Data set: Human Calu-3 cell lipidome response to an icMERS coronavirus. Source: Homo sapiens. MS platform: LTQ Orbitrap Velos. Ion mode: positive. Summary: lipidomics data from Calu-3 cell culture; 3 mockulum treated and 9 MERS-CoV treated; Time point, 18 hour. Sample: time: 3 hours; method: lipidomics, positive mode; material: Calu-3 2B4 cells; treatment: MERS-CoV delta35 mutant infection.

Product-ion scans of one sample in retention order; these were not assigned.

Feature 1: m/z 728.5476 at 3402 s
++++ (above 60% of base peak) at m/z 364.292 365.294.
+++ (25-60%) at m/z 363.289.
++ (5-25%) at m/z 267.287 366.266.
+ (below 5%) at m/z 93.070 95.085 107.085 109.101 121.101 266.284 338.277 669.487 710.538.

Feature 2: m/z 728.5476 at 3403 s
++++ (above 60% of base peak) at m/z 364.346 365.312.
+++ (25-60%) at m/z 366.292.
++ (5-25%) at m/z 363.416 587.635 710.638.
+ (below 5%) at m/z 267.310 390.344 391.344 392.358 669.592 709.619.

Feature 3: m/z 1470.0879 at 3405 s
++++ (above 60% of base peak) at m/z 603.526 736.771 744.770.
+++ (25-60%) at m/z 726.616 777.757 966.854.
++ (5-25%) at m/z 613.661 709.762 719.650 734.749 746.633 1084.749 1193.641 1433.053.

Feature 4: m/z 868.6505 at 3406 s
++++ (above 60% of base peak) at m/z 810.666.
+++ (25-60%) at m/z 683.678.
++ (5-25%) at m/z 685.627 808.636 809.627 850.931.
+ (below 5%) at m/z 569.132 682.802 783.771 786.781 818.604 819.521 833.071 851.768.

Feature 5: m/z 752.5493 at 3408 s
++++ (above 60% of base peak) at m/z 365.312 392.342 393.341 611.612.
+++ (25-60%) at m/z 360.312 364.317 366.297 390.338 394.345 734.647.
++ (5-25%) at m/z 361.318 363.347 388.343 389.355.

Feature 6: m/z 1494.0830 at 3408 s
++++ (above 60% of base peak) at m/z 734.667 760.623.
++ (5-25%) at m/z 732.695 733.751 748.686 761.580 762.716 774.790 917.612 943.764.
+ (below 5%) at m/z 747.669 786.760 945.869 1435.237.

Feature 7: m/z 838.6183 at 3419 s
++++ (above 60% of base peak) at m/z 183.966.
+++ (25-60%) at m/z 184.968 653.583.
++ (5-25%) at m/z 185.962.
+ (below 5%) at m/z 262.111 525.443 553.486 554.454 654.434 756.685 779.649 820.761.

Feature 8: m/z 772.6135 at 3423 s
++++ (above 60% of base peak) at m/z 183.998.
+++ (25-60%) at m/z 631.616 729.545.
++ (5-25%) at m/z 184.989 185.984 629.633.
+ (below 5%) at m/z 414.368 603.700 628.749 630.642 649.618 712.527 713.513 772.622.

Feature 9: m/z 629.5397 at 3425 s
++++ (above 60% of base peak) at m/z 342.297.
+++ (25-60%) at m/z 341.280 343.295.
++ (5-25%) at m/z 270.191 611.582.
+ (below 5%) at m/z 203.151 204.121 264.225 269.204 271.181 344.305 345.287 395.391 397.343.

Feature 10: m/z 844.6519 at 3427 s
++++ (above 60% of base peak) at m/z 659.671.
+++ (25-60%) at m/z 786.706.
++ (5-25%) at m/z 703.572 785.527 826.652.
+ (below 5%) at m/z 183.962 552.514 633.650 645.696 661.588 702.514 784.505 801.530 844.640.

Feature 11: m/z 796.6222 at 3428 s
++++ (above 60% of base peak) at m/z 655.660.
+++ (25-60%) at m/z 184.009 654.723.
++ (5-25%) at m/z 653.679 737.615.
+ (below 5%) at m/z 184.982 613.627 656.346 736.896.

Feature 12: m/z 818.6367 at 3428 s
++++ (above 60% of base peak) at m/z 184.073.
++ (5-25%) at m/z 146.982 164.008 613.554 635.536 655.556 677.538 759.527.
+ (below 5%) at m/z 97.101 120.966 125.000 633.582 676.536 775.518.

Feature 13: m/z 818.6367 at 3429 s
++++ (above 60% of base peak) at m/z 759.616.
+++ (25-60%) at m/z 633.640 677.638.
++ (5-25%) at m/z 183.982 760.663 775.601.
+ (below 5%) at m/z 619.642 635.672 675.661 676.627 695.608 758.721 774.559 800.803.

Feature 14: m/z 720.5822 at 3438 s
++++ (above 60% of base peak) at m/z 183.984.
++ (5-25%) at m/z 184.967 479.358.
+ (below 5%) at m/z 185.955 280.211 478.334 480.367 481.356.

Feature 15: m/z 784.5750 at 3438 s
++++ (above 60% of base peak) at m/z 184.073.
+++ (25-60%) at m/z 146.982 601.506.
++ (5-25%) at m/z 185.077 578.521 579.526 600.503 724.495 725.499 784.579.
+ (below 5%) at m/z 147.985 148.985 577.517 599.501.

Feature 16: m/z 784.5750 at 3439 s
++++ (above 60% of base peak) at m/z 724.597 725.575.
+++ (25-60%) at m/z 184.003 629.623.
++ (5-25%) at m/z 600.681 601.628 627.657 628.617 723.652.
+ (below 5%) at m/z 185.004 578.628 599.549 643.600 741.516.

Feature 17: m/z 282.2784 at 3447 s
++++ (above 60% of base peak) at m/z 282.282.
+++ (25-60%) at m/z 265.261.
++ (5-25%) at m/z 247.250.
+ (below 5%) at m/z 128.048 135.097 137.049 149.146 151.196 163.156 170.140 177.126 184.177 212.181 226.208.

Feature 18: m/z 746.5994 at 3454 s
++++ (above 60% of base peak) at m/z 184.007.
++ (5-25%) at m/z 185.024 186.019 505.509.
+ (below 5%) at m/z 480.441 481.497 504.396 506.451 605.650 703.513.

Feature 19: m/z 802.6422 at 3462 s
++++ (above 60% of base peak) at m/z 184.027.
+++ (25-60%) at m/z 418.343.
++ (5-25%) at m/z 185.037 385.321 603.634 758.606 759.652 784.625.
+ (below 5%) at m/z 186.049 390.316 416.324 617.718 743.748 744.740.

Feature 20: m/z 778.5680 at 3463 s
++++ (above 60% of base peak) at m/z 390.326 392.349 393.337.
+++ (25-60%) at m/z 386.309 389.353 394.319 760.662.
++ (5-25%) at m/z 184.027 385.340 387.306 759.780.
+ (below 5%) at m/z 184.996 186.015 734.688.

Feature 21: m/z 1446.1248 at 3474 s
++++ (above 60% of base peak) at m/z 744.688 745.670.
+++ (25-60%) at m/z 603.671.
++ (5-25%) at m/z 604.658 702.747 744.056 967.955.
+ (below 5%) at m/z 364.271 365.362 685.648 703.705 746.702 927.956 967.030.

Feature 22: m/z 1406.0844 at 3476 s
++++ (above 60% of base peak) at m/z 702.614 703.605.
+++ (25-60%) at m/z 364.236 704.626 925.831 926.833.
++ (5-25%) at m/z 339.279 340.381 365.245 366.353 561.510 562.576 563.731 925.016.

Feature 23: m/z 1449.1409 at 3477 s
++++ (above 60% of base peak) at m/z 746.645 747.632.
++ (5-25%) at m/z 604.620 605.624 744.724 745.617 969.061.
+ (below 5%) at m/z 603.617 606.658 703.741 705.717 720.853 969.836 1405.201.

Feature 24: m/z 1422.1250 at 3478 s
++++ (above 60% of base peak) at m/z 720.604.
+++ (25-60%) at m/z 578.554 719.635.
++ (5-25%) at m/z 364.297 579.533 702.600 703.623 704.758 718.694 746.729 847.469 884.892 1305.190 1422.125.

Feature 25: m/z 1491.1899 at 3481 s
++++ (above 60% of base peak) at m/z 744.680 746.690 747.674.
+++ (25-60%) at m/z 745.671.
++ (5-25%) at m/z 720.615 721.664 758.691 759.694 760.691 761.698 770.658 771.671 927.678 928.760.

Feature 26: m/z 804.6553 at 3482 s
++++ (above 60% of base peak) at m/z 605.627.
+++ (25-60%) at m/z 746.671.
++ (5-25%) at m/z 418.322 419.333 420.332 619.697 745.664 786.640.
+ (below 5%) at m/z 184.074 385.345 386.294 387.375 635.605 663.529.

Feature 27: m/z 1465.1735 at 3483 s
++++ (above 60% of base peak) at m/z 720.613 746.639.
++ (5-25%) at m/z 719.679 721.611 722.589 734.654 744.628 745.688 747.608 760.728 903.667 929.678 1407.230.
+ (below 5%) at m/z 748.707.

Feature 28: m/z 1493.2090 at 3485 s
++++ (above 60% of base peak) at m/z 746.744 747.726.
++ (5-25%) at m/z 745.884 748.708 760.745 761.705 929.691 930.739.
+ (below 5%) at m/z 744.809 749.707 831.722 832.795 1433.275 1434.234.

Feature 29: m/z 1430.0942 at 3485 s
++++ (above 60% of base peak) at m/z 702.579 728.594.
+++ (25-60%) at m/z 390.284 950.811.
++ (5-25%) at m/z 339.281 364.261 561.602 587.623 710.740.
+ (below 5%) at m/z 462.385 684.582 725.695 726.647 1288.988.

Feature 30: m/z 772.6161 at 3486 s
++++ (above 60% of base peak) at m/z 184.000.
++ (5-25%) at m/z 184.974 631.628 712.610.
+ (below 5%) at m/z 185.997 504.414 505.433 506.402 507.535 630.658 711.619 713.625 729.596.

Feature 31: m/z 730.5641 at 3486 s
++++ (above 60% of base peak) at m/z 339.289 340.292.
+++ (25-60%) at m/z 341.295.
++ (5-25%) at m/z 184.073 390.276 391.280 392.282.
+ (below 5%) at m/z 95.085 135.117 265.252 266.255 292.300 293.303 712.552.

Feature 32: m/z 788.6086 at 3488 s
++++ (above 60% of base peak) at m/z 183.990.
+++ (25-60%) at m/z 603.578.
++ (5-25%) at m/z 184.964.
+ (below 5%) at m/z 186.013 404.276 647.680 690.509 729.590 730.714 745.626 770.604.

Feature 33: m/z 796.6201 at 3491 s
++++ (above 60% of base peak) at m/z 183.987.
+++ (25-60%) at m/z 655.633 737.575.
++ (5-25%) at m/z 184.949 613.580 736.651 796.619.
+ (below 5%) at m/z 186.025 526.415 527.421 528.373 653.674 654.692.

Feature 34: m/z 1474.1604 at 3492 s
++++ (above 60% of base peak) at m/z 772.637 773.674 995.833.
+++ (25-60%) at m/z 747.645.
++ (5-25%) at m/z 731.855 746.779 908.692 1103.912 1307.079 1415.228 1430.985 1457.195 1458.478.
+ (below 5%) at m/z 743.742.

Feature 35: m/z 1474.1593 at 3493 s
++++ (above 60% of base peak) at m/z 772.530.
+++ (25-60%) at m/z 746.591 994.915.
++ (5-25%) at m/z 629.719 729.584 744.761 745.504 758.789 770.703 784.765.
+ (below 5%) at m/z 703.663 895.601 1189.684 1414.968.

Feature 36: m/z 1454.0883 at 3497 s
++++ (above 60% of base peak) at m/z 752.563.
+++ (25-60%) at m/z 392.281 702.568.
++ (5-25%) at m/z 361.269 364.242 611.561 952.836 974.847.
+ (below 5%) at m/z 339.303 484.374 561.545 684.671 734.673 750.652.

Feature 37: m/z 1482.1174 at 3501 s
++++ (above 60% of base peak) at m/z 720.714 721.848 722.652 735.795 746.759 747.811 748.788 761.701 762.782.
+++ (25-60%) at m/z 734.744 749.696 760.754 775.837.
++ (5-25%) at m/z 931.653.

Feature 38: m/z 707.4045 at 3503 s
++++ (above 60% of base peak) at m/z 351.329 690.254.
+++ (25-60%) at m/z 321.956 333.308.
++ (5-25%) at m/z 183.954 561.655 565.560 566.585 583.501 609.604.
+ (below 5%) at m/z 441.351 564.700 587.597 688.786.

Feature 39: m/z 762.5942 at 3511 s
++++ (above 60% of base peak) at m/z 184.001.
++ (5-25%) at m/z 184.994.
+ (below 5%) at m/z 186.054 294.294 295.301 719.637.

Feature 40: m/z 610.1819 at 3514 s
++++ (above 60% of base peak) at m/z 355.070.
+++ (25-60%) at m/z 221.084 285.010.
++ (5-25%) at m/z 147.066 149.045 239.095 266.999 281.051 299.062 400.984 415.037.
+ (below 5%) at m/z 326.966 344.977 418.995.

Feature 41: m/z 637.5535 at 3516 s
++++ (above 60% of base peak) at m/z 307.284.
+++ (25-60%) at m/z 619.594.
++ (5-25%) at m/z 289.262 305.319 311.226 581.275.
+ (below 5%) at m/z 211.132 269.238 295.271 309.375 313.287 563.489 579.573 601.633.

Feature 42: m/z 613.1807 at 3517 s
++++ (above 60% of base peak) at m/z 356.070 357.067 358.067.
+++ (25-60%) at m/z 221.084 355.070.
++ (5-25%) at m/z 149.044 222.085 223.081 282.051 283.048 285.009 286.009 287.006 403.981.

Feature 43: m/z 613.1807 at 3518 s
++++ (above 60% of base peak) at m/z 356.106 357.087 358.088.
+++ (25-60%) at m/z 355.121.
++ (5-25%) at m/z 372.174 373.205 580.126 596.140.
+ (below 5%) at m/z 221.133 222.050 223.105 282.144 283.086 374.121.

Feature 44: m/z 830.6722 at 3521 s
++++ (above 60% of base peak) at m/z 184.033 631.754 645.746 771.715.
+++ (25-60%) at m/z 689.816 772.668 812.720.
++ (5-25%) at m/z 384.225 647.631 708.576 771.035 786.614 792.617 813.716.

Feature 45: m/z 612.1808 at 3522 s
++++ (above 60% of base peak) at m/z 357.067.
+++ (25-60%) at m/z 221.084 355.069 356.070.
++ (5-25%) at m/z 149.045 223.081 239.095 266.998 281.051 283.048 285.009 287.006 402.982 417.034.

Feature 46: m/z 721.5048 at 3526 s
++++ (above 60% of base peak) at m/z 184.027.
++ (5-25%) at m/z 185.010 580.592 581.583 663.427.
+ (below 5%) at m/z 186.055 364.280 579.632 598.788 705.442.

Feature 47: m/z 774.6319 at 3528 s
++++ (above 60% of base peak) at m/z 183.972.
+++ (25-60%) at m/z 731.523.
++ (5-25%) at m/z 184.939 185.936 633.553.
+ (below 5%) at m/z 414.275 481.255 650.702 651.679 774.625.

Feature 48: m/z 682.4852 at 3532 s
++++ (above 60% of base peak) at m/z 537.672.
+++ (25-60%) at m/z 559.513 664.461 665.466.
++ (5-25%) at m/z 297.281 313.359 426.519 441.313 442.211 536.659 558.430 563.461 584.637 626.520.

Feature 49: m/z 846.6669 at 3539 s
++++ (above 60% of base peak) at m/z 705.646.
+++ (25-60%) at m/z 787.658 788.668.
++ (5-25%) at m/z 184.063 661.682 786.650.
+ (below 5%) at m/z 641.713 660.733 684.796 723.566 828.763.

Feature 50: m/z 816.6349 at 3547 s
++++ (above 60% of base peak) at m/z 183.947.
+++ (25-60%) at m/z 184.951.
++ (5-25%) at m/z 185.940 432.370 631.671 757.495.
+ (below 5%) at m/z 385.324 551.518 605.628 675.594 718.619 773.512 798.638 799.663.

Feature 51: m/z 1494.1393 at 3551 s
++++ (above 60% of base peak) at m/z 605.702 746.660 747.690.
+++ (25-60%) at m/z 606.674 607.651 748.707.
++ (5-25%) at m/z 706.621 720.704 732.780 760.655 762.744 774.821 788.705 1348.015.

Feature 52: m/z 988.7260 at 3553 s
++++ (above 60% of base peak) at m/z 810.800 916.932 970.399 971.019.
+++ (25-60%) at m/z 667.829 724.438 746.876 788.789 794.866 809.105 826.688 856.857 874.653 906.724.

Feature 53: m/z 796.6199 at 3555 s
++++ (above 60% of base peak) at m/z 183.998.
+++ (25-60%) at m/z 655.640 736.627.
++ (5-25%) at m/z 737.629 752.636.
+ (below 5%) at m/z 613.652 615.781 654.715 735.786 751.933 753.600.

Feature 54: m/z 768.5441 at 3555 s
++++ (above 60% of base peak) at m/z 164.008 605.550 627.532.
+++ (25-60%) at m/z 120.966 146.982 184.073 709.514.
++ (5-25%) at m/z 145.998 441.238 563.539 585.522 725.509.
+ (below 5%) at m/z 265.252 443.253.

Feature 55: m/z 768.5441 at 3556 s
++++ (above 60% of base peak) at m/z 709.557 725.544.
+++ (25-60%) at m/z 627.597.
++ (5-25%) at m/z 645.611.
+ (below 5%) at m/z 163.920 184.019 406.305 407.349 563.690 585.589 588.612 605.612 708.621 710.170.

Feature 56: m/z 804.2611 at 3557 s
++++ (above 60% of base peak) at m/z 605.640 755.318.
+++ (25-60%) at m/z 418.363.
++ (5-25%) at m/z 237.042 387.320 444.419 619.657 746.645 754.674 760.659 761.644 786.670.
+ (below 5%) at m/z 662.668 663.651.

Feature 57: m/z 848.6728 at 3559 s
++++ (above 60% of base peak) at m/z 183.960 707.645.
+++ (25-60%) at m/z 747.565 789.664 790.657.
++ (5-25%) at m/z 649.664 663.765 665.634 706.758 766.726 788.666 810.723 830.911 831.622.

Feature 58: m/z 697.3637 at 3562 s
++++ (above 60% of base peak) at m/z 323.337 680.333.
+++ (25-60%) at m/z 340.063.
++ (5-25%) at m/z 305.349 679.227.
+ (below 5%) at m/z 324.175 677.882.

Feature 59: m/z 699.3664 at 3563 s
++++ (above 60% of base peak) at m/z 323.304 682.393.
+++ (25-60%) at m/z 324.384 325.334 681.779.
++ (5-25%) at m/z 340.002 341.161 342.030.
+ (below 5%) at m/z 137.112 167.124 294.361 326.110 679.901 680.719.

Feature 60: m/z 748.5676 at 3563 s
++++ (above 60% of base peak) at m/z 607.642.
+++ (25-60%) at m/z 184.006.
++ (5-25%) at m/z 184.995 605.670 606.687.
+ (below 5%) at m/z 185.992 364.321.

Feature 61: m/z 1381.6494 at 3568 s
++++ (above 60% of base peak) at m/z 810.776 814.713.
+++ (25-60%) at m/z 595.096 654.615 689.354 744.940 773.267 811.631 818.290 1016.031 1081.882 1108.016 1225.636 1307.460.

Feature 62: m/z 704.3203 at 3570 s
++++ (above 60% of base peak) at m/z 365.244 563.576.
+++ (25-60%) at m/z 184.074 364.274 366.239 686.662.
++ (5-25%) at m/z 339.347 340.357 341.368 392.409 393.384 685.689.
+ (below 5%) at m/z 185.023 378.372.

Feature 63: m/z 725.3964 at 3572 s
++++ (above 60% of base peak) at m/z 364.274 601.646 627.622 681.601.
+++ (25-60%) at m/z 365.326 600.652 666.669 682.675.
++ (5-25%) at m/z 361.310 362.333 386.286 579.669 706.886 707.758.

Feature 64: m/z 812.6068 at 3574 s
++++ (above 60% of base peak) at m/z 146.982 184.073 628.535.
+++ (25-60%) at m/z 606.553 629.538 752.527 753.532.
++ (5-25%) at m/z 147.985 207.998 605.550 607.557 627.531 812.607.
+ (below 5%) at m/z 185.077.

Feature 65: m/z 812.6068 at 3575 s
++++ (above 60% of base peak) at m/z 752.670.
+++ (25-60%) at m/z 753.541.
++ (5-25%) at m/z 628.618 629.596 751.984.
+ (below 5%) at m/z 184.010 627.635.

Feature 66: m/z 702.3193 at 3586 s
++++ (above 60% of base peak) at m/z 364.269.
++ (5-25%) at m/z 339.314 392.375 684.588 702.310.
+ (below 5%) at m/z 390.280.

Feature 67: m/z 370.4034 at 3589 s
++++ (above 60% of base peak) at m/z 353.427.
+++ (25-60%) at m/z 355.192.
++ (5-25%) at m/z 329.123.

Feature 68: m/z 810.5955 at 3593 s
++++ (above 60% of base peak) at m/z 146.982 627.531.
+++ (25-60%) at m/z 184.073 605.550 751.523.
++ (5-25%) at m/z 467.253 810.601.
+ (below 5%) at m/z 95.085 97.101 109.101 265.252 469.265 504.344 506.361.

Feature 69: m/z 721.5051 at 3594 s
++++ (above 60% of base peak) at m/z 184.073.
+++ (25-60%) at m/z 371.046.
++ (5-25%) at m/z 185.077 186.078 372.049.
+ (below 5%) at m/z 95.085 124.999 146.982.

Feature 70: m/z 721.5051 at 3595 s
++++ (above 60% of base peak) at m/z 183.981 371.049.
+++ (25-60%) at m/z 372.038.
++ (5-25%) at m/z 184.975 185.995 364.275 705.516.
+ (below 5%) at m/z 359.397 581.679 598.656 663.607 679.640 703.737 704.666.

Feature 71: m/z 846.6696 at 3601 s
++++ (above 60% of base peak) at m/z 184.073.
++ (5-25%) at m/z 661.610 705.567 787.552.
+ (below 5%) at m/z 120.966 124.999 146.982 164.009 510.285 641.580 655.826 663.565 683.591 805.342.

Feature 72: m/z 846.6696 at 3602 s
++++ (above 60% of base peak) at m/z 661.749.
++ (5-25%) at m/z 705.706 787.687 788.804 803.823.
+ (below 5%) at m/z 184.036 659.720 660.881 704.778 723.719 745.635 786.794 803.117 828.841.

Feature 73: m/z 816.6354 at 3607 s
++++ (above 60% of base peak) at m/z 183.959.
+++ (25-60%) at m/z 184.956 631.647.
++ (5-25%) at m/z 185.955 757.641 773.614.
+ (below 5%) at m/z 532.379 551.507 605.651 675.652 693.485 718.541 798.849 799.769.

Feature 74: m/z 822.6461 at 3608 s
++++ (above 60% of base peak) at m/z 681.682.
++ (5-25%) at m/z 184.013 763.662.
+ (below 5%) at m/z 395.399 639.669 762.667.

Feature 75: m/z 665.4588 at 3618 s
++++ (above 60% of base peak) at m/z 553.334 609.397.
+++ (25-60%) at m/z 552.331 665.455.
++ (5-25%) at m/z 496.268 497.271 608.394.
+ (below 5%) at m/z 311.294 440.204 441.212 495.265 551.325.

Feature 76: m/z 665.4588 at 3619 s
++++ (above 60% of base peak) at m/z 609.441.
+++ (25-60%) at m/z 566.604.
++ (5-25%) at m/z 553.370 565.639 608.490.
+ (below 5%) at m/z 552.410 607.564 630.553 647.530 648.663.

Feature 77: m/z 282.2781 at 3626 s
++++ (above 60% of base peak) at m/z 282.282.
+++ (25-60%) at m/z 265.262.
++ (5-25%) at m/z 247.233.
+ (below 5%) at m/z 135.024 142.025 149.142 163.201 170.159 177.132 184.201 198.229 212.204 226.181 264.271.

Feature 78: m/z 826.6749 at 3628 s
++++ (above 60% of base peak) at m/z 184.073.
++ (5-25%) at m/z 120.966 222.014 605.551 627.530 643.584 685.548 783.526.
+ (below 5%) at m/z 124.999 164.008 167.980 185.077 487.219 767.585.

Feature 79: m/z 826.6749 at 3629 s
++++ (above 60% of base peak) at m/z 627.583 767.632 783.573 826.669.
+++ (25-60%) at m/z 808.788.
++ (5-25%) at m/z 184.041 222.018 641.706 646.737 685.716 703.744 725.644 766.694 768.654.

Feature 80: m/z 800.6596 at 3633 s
++++ (above 60% of base peak) at m/z 184.020 782.706.
+++ (25-60%) at m/z 659.718.
++ (5-25%) at m/z 184.973 185.849 620.755 740.862 757.587 758.718.
+ (below 5%) at m/z 615.742 638.791 658.697 677.765 741.772.

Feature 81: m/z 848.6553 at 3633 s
++++ (above 60% of base peak) at m/z 848.657.
++ (5-25%) at m/z 184.073.

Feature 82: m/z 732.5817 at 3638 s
++++ (above 60% of base peak) at m/z 184.073 368.324.
+++ (25-60%) at m/z 339.289 340.292 341.295 367.320 369.326.
++ (5-25%) at m/z 364.261 365.265 366.267 393.296.
+ (below 5%) at m/z 95.085 267.287 394.297.

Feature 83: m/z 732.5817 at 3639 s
++++ (above 60% of base peak) at m/z 364.294 365.299 393.327.
+++ (25-60%) at m/z 366.292 368.347 392.349 394.305 714.626.
++ (5-25%) at m/z 184.016 339.315 340.315 341.313 367.338 369.349.

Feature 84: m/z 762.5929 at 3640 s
++++ (above 60% of base peak) at m/z 183.977.
++ (5-25%) at m/z 184.926 294.274 577.534 621.624.
+ (below 5%) at m/z 185.944 478.450 637.634 638.627 663.564 704.579 744.813.

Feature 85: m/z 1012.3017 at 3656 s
++++ (above 60% of base peak) at m/z 956.648.
+++ (25-60%) at m/z 355.133 429.241 503.315 963.218 994.051 995.048.
++ (5-25%) at m/z 341.145 445.223 544.545 850.791 889.826 973.843 976.387.

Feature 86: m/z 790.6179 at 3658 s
++++ (above 60% of base peak) at m/z 183.949.
++ (5-25%) at m/z 184.941 185.942 605.576 747.546.
+ (below 5%) at m/z 649.583 731.615 732.686 772.726.

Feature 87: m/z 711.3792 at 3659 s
++++ (above 60% of base peak) at m/z 337.312 694.425.
+++ (25-60%) at m/z 319.340 340.025 590.662 612.641.
++ (5-25%) at m/z 441.231 442.286 564.695 586.689 591.658 613.698 692.381 693.675.

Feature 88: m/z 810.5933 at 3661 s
++++ (above 60% of base peak) at m/z 751.639.
++ (5-25%) at m/z 627.644 629.742 669.706 750.836.
+ (below 5%) at m/z 184.021 628.705 630.709 631.760 646.740 647.736 648.737 752.630.

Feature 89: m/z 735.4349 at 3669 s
++++ (above 60% of base peak) at m/z 183.984 379.342.
+++ (25-60%) at m/z 321.998 361.374 611.596 718.464.
++ (5-25%) at m/z 185.047 589.585 592.749 593.678 594.651 615.655 637.579 717.778.

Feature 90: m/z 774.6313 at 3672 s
++++ (above 60% of base peak) at m/z 184.073.
++ (5-25%) at m/z 185.077 186.077.
+ (below 5%) at m/z 125.000 167.980 731.496.

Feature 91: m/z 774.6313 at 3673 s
++++ (above 60% of base peak) at m/z 184.044.
++ (5-25%) at m/z 185.002 186.101 731.628.
+ (below 5%) at m/z 504.435 505.411 506.469 509.519 533.647 633.757 756.879.
